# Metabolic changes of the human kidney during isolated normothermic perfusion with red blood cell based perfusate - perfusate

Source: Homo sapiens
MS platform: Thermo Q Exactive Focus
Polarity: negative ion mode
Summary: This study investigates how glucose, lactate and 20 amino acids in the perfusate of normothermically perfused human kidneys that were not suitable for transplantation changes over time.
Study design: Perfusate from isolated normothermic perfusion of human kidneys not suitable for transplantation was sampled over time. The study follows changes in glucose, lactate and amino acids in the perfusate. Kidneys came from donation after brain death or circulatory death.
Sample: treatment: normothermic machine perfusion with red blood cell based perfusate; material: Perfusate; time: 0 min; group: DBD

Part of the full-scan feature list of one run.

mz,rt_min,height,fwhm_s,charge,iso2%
489.358,1.50,5.3e4,2,-,-
391.285,1.50,5.2e4,3,-,-
159.066,1.50,5.0e4,16,-,-
451.342,1.51,6.6e4,2,-,-
217.144,1.51,6.0e4,5,-,-
371.243,1.51,5.8e4,2,-,-
249.151,1.51,5.6e4,5,-,-
155.108,1.51,5.5e4,6,-,-
142.020,1.51,2.5e5,21,-,-
99.006,1.52,1.2e5,16,-,-
185.082,1.52,6.6e4,14,-,-
240.871,1.52,5.0e4,3,-,-
239.066,1.52,2.2e5,1,-,-
115.004,1.52,1.8e5,3,-,-
227.004,1.53,1.7e5,21,-,-
308.060,1.53,1.1e5,12,-,-
555.153,1.53,8.2e4,9,-,-
168.050,1.53,6.7e4,12,-,-
159.869,1.53,4.3e4,13,-,-
167.020,1.54,2.3e5,5,-,-
205.125,1.54,1.1e5,4,-,-
125.900,1.54,7.9e4,5,-,-
167.983,1.54,4.5e4,2,-,-
383.174,1.54,4.3e4,2,-,-
192.067,1.54,3.4e4,2,-,-
183.066,1.54,3.3e4,11,-,-
103.004,1.54,2.9e4,1,-,-
309.156,1.54,1.3e5,3,-,-
75.009,1.54,8.6e4,7,-,-
197.115,1.54,5.6e4,3,-,-
125.097,1.54,5.4e4,4,-,-
140.919,1.54,5.0e4,2,-,-
156.012,1.54,4.4e4,77,-,-
215.781,1.54,3.7e4,3,-,-
367.212,1.54,3.1e4,3,-,-
137.036,1.55,1.0e5,19,-,-
253.111,1.55,6.6e4,3,-,-
96.976,1.55,6.3e4,7,-,-
254.961,1.55,5.5e4,13,-,-
123.021,1.55,5.2e4,9,-,-
